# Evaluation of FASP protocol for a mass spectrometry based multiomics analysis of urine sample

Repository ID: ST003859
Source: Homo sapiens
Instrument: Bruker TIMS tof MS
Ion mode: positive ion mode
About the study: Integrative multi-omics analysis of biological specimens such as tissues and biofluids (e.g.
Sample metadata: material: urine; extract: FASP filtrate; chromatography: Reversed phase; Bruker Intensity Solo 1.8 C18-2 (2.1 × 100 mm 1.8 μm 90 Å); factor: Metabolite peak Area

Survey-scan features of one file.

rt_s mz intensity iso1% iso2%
3 301.208 4.0e4 18 -
3 329.239 2.9e4 21 4
3 437.181 2.7e4 19 -
3 685.428 2.5e4 49 12
3 270.974 1.7e4 7 -
3 369.195 1.3e4 19 -
3 331.221 1.2e4 23 -
3 365.299 1.1e4 25 -
3 419.272 1.1e4 35 -
3 360.320 5.5e4 25 3
3 409.157 2.8e4 31 5
3 413.262 2.2e4 31 -
3 375.246 2.0e4 24 -
3 393.293 1.9e4 26 5
3 465.212 1.6e4 25 5
3 641.141 1.3e4 27 -
3 301.138 1.3e4 17 -
3 573.155 1.1e4 - -
3 397.226 9.9e3 21 -
3 245.133 1.2e5 - -
3 289.159 8.4e4 15 -
3 231.118 1.3e4 - -
4 246.137 1.5e4 - -
4 839.329 1.0e4 - -
4 226.949 4.9e5 - -
4 430.909 2.2e5 - -
4 90.976 1.7e5 1 1
4 158.962 7.8e4 3 -
4 567.886 1.1e4 45 -
4 498.895 1.1e5 - -
4 702.855 1.1e5 - -
4 736.848 2.1e4 14 -
4 839.831 1.2e4 - -
4 362.922 2.2e5 7 -
4 566.882 1.1e5 - -
4 770.841 8.0e4 14 -
4 294.935 4.0e4 5 2
4 804.835 3.4e4 14 -
4 227.952 2.0e4 - -
4 431.912 1.8e4 39 -
4 1008.795 1.4e4 22 -
4 634.868 8.8e4 11 -
4 940.808 2.1e4 - -
4 1110.775 1.6e4 - -
4 838.828 7.6e4 - -
4 703.858 1.2e4 37 7
4 1178.762 1.0e4 - -
4 906.815 4.8e4 16 -
4 974.801 3.2e4 - -
4 872.821 3.0e4 17 -
4 1042.788 2.3e4 - -
5 1076.782 1.0e4 23 -
44 303.024 1.7e4 - -
44 84.959 8.9e4 1 1
44 68.981 4.4e4 - -
44 127.022 2.8e4 18 -
44 71.951 2.7e4 - -
44 143.000 2.0e4 5 -
44 86.992 1.7e4 - -
44 83.033 1.7e4 - -
44 56.964 1.5e4 - -
44 242.993 1.3e4 - -
44 129.038 1.1e4 - -
44 145.015 1.0e4 - -
45 198.938 5.3e4 18 16
45 243.017 2.5e4 - -
45 256.979 2.4e4 17 -
45 241.001 2.0e4 28 -
45 258.970 2.0e4 15 -
45 182.960 1.6e4 - -
45 258.994 1.5e4 21 23
45 312.917 1.0e4 31 32
45 214.915 6.8e4 4 2
45 328.894 1.7e4 21 19
45 458.850 1.6e4 22 19
45 442.873 1.5e4 31 32
45 344.871 1.5e4 - -
45 272.956 1.1e4 - -
48 334.910 1.0e4 22 23
49 418.872 1.2e4 14 23
49 304.891 5.2e4 9 17
49 288.917 4.4e4 10 11
49 440.864 1.8e4 14 23
49 424.889 1.8e4 17 -
49 272.941 1.3e4 17 12
49 90.976 1.2e4 - -
50 320.865 3.5e4 8 23
50 456.838 1.1e4 12 22
50 220.931 1.1e4 - -
50 226.949 2.3e4 - -
51 242.923 4.5e4 3 9
51 258.896 4.4e4 4 14
52 122.923 3.2e4 - -
52 274.870 2.1e4 - -
52 38.963 5.6e4 - -
53 264.842 1.4e4 - -
53 248.868 1.8e4 - -
53 232.894 1.3e4 - -
53 189.158 1.1e4 9 -
55 114.892 3.6e4 - -
55 112.894 7.0e4 - -
57 80.947 1.3e4 - -
57 96.921 1.1e4 - -
65 219.024 1.3e4 12 7
67 152.020 5.1e4 5 8
68 162.111 1.2e4 10 -
69 249.104 7.3e4 11 -
69 265.078 6.1e4 11 9
69 362.162 1.1e4 20 -
70 114.065 1.0e5 5 -
70 136.046 4.8e4 4 -
70 44.049 1.9e4 - -
70 76.075 1.1e4 - -
72 227.122 3.5e4 10 -
73 138.053 1.0e4 - -
76 203.148 5.8e4 9 2
76 229.127 2.6e4 11 -
79 144.100 2.5e4 10 -
81 365.101 1.8e4 - -
87 229.116 8.8e4 13 -
88 274.089 1.0e4 15 -
89 70.064 2.4e4 - -
90 259.089 2.4e4 13 -
91 212.100 4.7e4 - -
91 127.049 1.0e4 - -
93 203.137 6.0e4 - -
94 242.012 1.3e4 9 -
94 160.131 1.4e4 - -
96 231.167 1.3e4 14 -
101 86.095 1.3e4 - -
104 217.152 1.7e5 13 -
106 84.080 1.5e4 - -
106 217.127 1.4e5 12 5
107 156.075 1.3e4 - -
108 204.120 1.5e5 13 2
108 269.121 1.1e5 17 2
108 85.027 4.8e4 5 -
108 278.120 1.6e4 14 -
109 60.080 2.1e4 5 -
112 256.101 1.1e4 - -
115 191.043 1.8e4 11 -
116 179.043 1.6e4 - -
116 155.043 1.5e4 9 -
116 245.074 3.9e4 11 -
116 267.055 3.6e4 11 -
117 209.053 6.8e4 13 -
119 142.084 1.6e4 - -
119 357.045 1.1e4 18 -
120 344.141 1.7e4 - -
127 181.070 3.4e4 - -
128 261.141 1.6e4 14 -
128 199.080 1.4e4 10 5
128 351.154 1.2e4 19 4
128 286.136 7.7e4 15 3
128 188.101 2.5e4 8 -
128 230.122 1.9e4 10 -
128 126.064 1.9e4 6 -
128 247.137 1.6e4 - -
128 154.096 1.2e4 9 -
129 229.152 7.5e5 17 2
129 70.064 3.9e4 5 -
129 96.043 2.1e4 7 -
129 229.579 1.4e4 - -
129 84.080 1.3e4 7 -
130 150.076 8.1e4 6 -
130 247.126 1.2e4 14 -
130 190.116 1.1e4 9 -
131 282.116 2.7e5 17 2
131 302.083 3.8e4 15 3
132 220.117 2.1e4 12 -
132 215.137 1.3e4 16 -
132 283.137 1.1e4 12 -
132 126.053 1.0e4 10 -
133 72.080 1.7e4 6 -
133 341.043 1.5e4 16 11
133 337.060 1.2e4 - -
135 169.034 1.6e5 6 1
135 210.058 3.6e4 - -
135 215.014 3.2e4 9 -
135 61.039 3.1e4 - -
135 361.058 2.6e4 13 -
135 68.996 1.2e4 5 -
137 166.070 2.2e4 11 -
138 262.125 5.4e4 14 2
139 130.048 3.3e4 6 -
141 137.044 2.1e4 7 -
143 346.120 4.2e4 16 3
146 235.116 1.9e4 15 -
149 220.117 1.2e4 13 -
151 231.142 3.3e4 13 2
162 469.100 2.7e4 20 11
163 202.116 3.5e4 - -
169 262.125 1.2e4 18 5
182 182.079 3.3e4 11 -
182 204.132 1.8e4 12 -
194 288.115 1.1e4 - -
194 274.100 1.2e4 - -
196 240.106 2.1e4 - -
201 256.090 1.2e4 - -
205 322.073 2.9e4 - -
205 304.063 1.6e4 13 -
205 286.052 1.1e4 17 4
207 174.122 9.9e3 13 -
208 344.055 1.2e4 - -
208 300.152 4.4e4 16 -
210 324.068 1.4e4 - -
211 182.065 1.0e4 - -
216 358.156 2.6e4 20 4
219 241.152 4.8e4 - -
227 218.136 3.2e4 14 -
227 258.105 1.1e4 14 5
248 174.122 1.1e4 - -
249 245.158 2.4e4 15 -
260 262.035 5.8e4 - -
262 276.141 9.3e4 15 3
264 216.030 2.7e4 - -
264 221.089 1.8e4 - -
264 203.079 1.6e4 15 2
268 300.104 5.7e4 16 3
268 260.146 4.6e4 18 -
271 222.077 1.6e4 10 10
272 321.077 1.1e4 - -
273 230.155 2.2e4 12 -
274 268.101 6.4e4 13 2
274 136.060 1.8e4 6 -
277 271.089 1.4e4 11 15
277 315.173 1.3e4 16 -
278 262.161 1.5e5 16 2
280 145.048 3.1e4 7 -
280 343.059 1.8e4 17 -
280 70.064 2.3e4 - -
281 286.125 2.2e5 17 3
282 252.106 1.1e4 13 -
282 153.064 5.0e4 7 -
282 239.097 4.3e4 10 -
282 217.116 2.6e4 12 -
282 233.110 1.0e4 - -
283 307.118 1.6e4 17 -
285 320.166 1.6e4 18 5
285 230.136 1.7e4 15 -
286 290.131 6.0e4 13 3
286 330.055 4.9e4 14 2
286 269.146 1.7e4 16 -
286 272.121 1.0e4 - -
287 257.110 1.2e5 13 2
287 254.158 1.1e5 15 2
287 183.049 7.5e4 6 2
288 410.162 1.3e4 19 -
288 508.125 1.1e4 27 -
289 326.083 1.7e5 18 4
289 232.126 2.6e4 13 -
289 375.110 1.8e4 15 5
290 215.100 3.1e4 10 3
290 174.147 2.7e4 14 -
290 84.080 1.6e4 - -
290 288.141 1.3e4 18 -
291 454.176 1.3e4 26 7
292 314.167 7.5e4 17 2
292 245.092 1.1e4 10 -
293 182.065 5.0e4 9 -
293 173.163 1.8e4 10 -
293 245.147 1.6e4 16 -
294 271.089 1.1e5 17 2
294 139.048 6.7e4 6 -
294 122.022 1.0e4 - -
295 276.141 4.0e4 15 3
295 359.079 1.0e4 17 -
296 124.049 2.3e4 7 -
297 167.054 1.7e5 7 1
297 333.101 2.2e4 14 -
297 384.183 1.9e4 19 5
297 349.096 1.4e4 15 -
297 223.103 1.4e4 10 -
298 365.090 1.2e4 15 -
299 183.049 1.1e5 7 1
301 247.126 8.6e4 15 3
301 153.039 2.1e4 8 -
301 285.079 1.9e4 14 5
301 118.085 1.2e4 8 -
301 72.080 1.2e4 5 -
301 230.099 1.0e4 10 -
302 326.142 7.6e4 15 3
302 194.101 5.9e4 10 -
303 256.115 5.2e4 15 3
304 166.070 1.2e5 6 -
304 298.111 7.4e4 15 2
304 217.116 1.2e4 14 -
305 367.145 3.1e5 23 4
305 167.054 6.5e4 7 -
305 687.177 1.8e4 38 6
305 247.105 1.5e4 14 -
305 521.130 1.9e4 24 4
305 498.178 1.5e4 28 6
306 413.118 1.4e5 21 6
306 53.038 1.0e4 - -
306 136.060 1.0e4 7 -
306 166.084 4.1e4 8 -
306 120.079 3.8e4 8 -
306 197.064 1.6e4 12 -
306 50.014 1.0e4 - -
307 224.064 1.9e4 11 -
307 241.090 1.6e4 11 -
308 250.090 3.3e4 - -
308 297.104 2.7e4 - -
308 338.083 1.9e4 17 5
308 152.056 1.2e4 - -
309 151.059 9.9e4 - -
309 283.100 6.1e4 14 3
309 166.070 6.7e4 - -
309 199.105 1.8e4 12 -
309 295.082 1.6e4 17 5
309 565.193 1.3e4 26 10
310 283.162 1.3e4 18 -
311 269.056 1.2e4 17 5
312 288.120 1.7e4 22 -
312 167.054 7.5e4 8 1
312 180.009 1.1e4 - -
313 316.092 1.3e4 16 -
313 110.033 1.3e4 - -
313 533.232 1.2e4 26 7
313 181.095 1.5e4 13 -
313 245.093 1.3e4 15 8
315 290.156 1.5e5 16 3
315 211.069 6.1e4 10 -
315 396.145 1.6e4 21 9
315 356.166 1.1e4 20 -
315 165.064 1.0e4 - -
315 372.172 1.1e5 21 4
315 196.142 2.8e4 11 -
315 220.115 1.3e4 15 -
316 297.104 2.5e4 - -
316 303.067 2.1e4 18 6
316 127.037 1.8e4 8 -
316 325.049 1.1e4 14 -
317 354.125 1.8e4 17 -
319 286.100 2.6e4 14 4
319 154.059 4.6e4 7 -
319 60.080 2.3e4 6 -
320 232.151 5.9e5 13 2
320 85.027 6.1e4 4 -
320 173.079 4.0e4 11 -
321 137.058 1.3e4 11 -
322 353.080 1.2e4 21 -
322 302.156 6.8e4 18 4
322 486.250 1.3e4 27 4
322 297.140 1.1e4 16 -
323 340.098 4.7e4 19 4
323 338.083 1.5e4 20 -
323 386.187 1.2e4 20 -
323 154.048 1.0e4 9 -
324 251.074 1.6e4 14 -
324 137.044 1.6e4 7 -
326 418.167 1.5e4 21 5
326 227.100 5.0e4 13 -
326 279.130 4.3e4 19 -
326 70.064 1.2e4 6 -
328 180.086 2.8e5 8 1
328 312.126 1.8e5 18 2
328 248.092 5.3e4 12 7
328 197.064 3.6e4 - -
328 231.066 3.5e4 10 7
328 243.180 1.1e4 35 -
330 220.115 2.9e4 11 -
331 384.110 1.6e5 19 4
331 328.183 9.7e4 18 3
331 252.070 2.0e4 11 -
331 357.100 4.0e4 15 4
332 302.192 1.3e4 15 -
332 327.151 2.4e4 18 3
333 256.076 1.3e4 13 -
333 185.101 1.3e4 10 -
334 296.131 1.7e4 - -
334 138.064 1.4e4 10 -
335 181.070 1.8e5 8 1
336 192.024 3.3e4 9 -
336 148.110 3.7e4 11 -
336 170.043 2.8e4 10 -
336 253.115 2.1e4 14 -
336 271.125 1.5e4 - -
336 264.083 1.2e4 - -
336 368.225 1.0e4 23 -
337 255.131 5.5e4 14 2
337 274.115 5.0e4 17 3
337 237.120 4.7e4 13 -
337 303.091 2.9e4 15 3
337 213.121 2.8e4 13 -
337 95.012 1.3e4 - -
338 281.110 8.9e4 17 2
338 175.121 4.6e4 14 -
338 130.048 2.5e4 - -
338 219.110 1.2e4 - -
338 276.177 3.8e4 12 3
339 86.095 1.0e4 10 -
340 247.126 9.3e4 16 -
340 201.121 2.6e4 10 -
342 185.126 5.5e4 10 -
342 207.108 5.1e4 - -
342 126.090 3.6e4 9 -
342 279.683 2.5e4 34 -
342 70.064 1.9e4 5 -
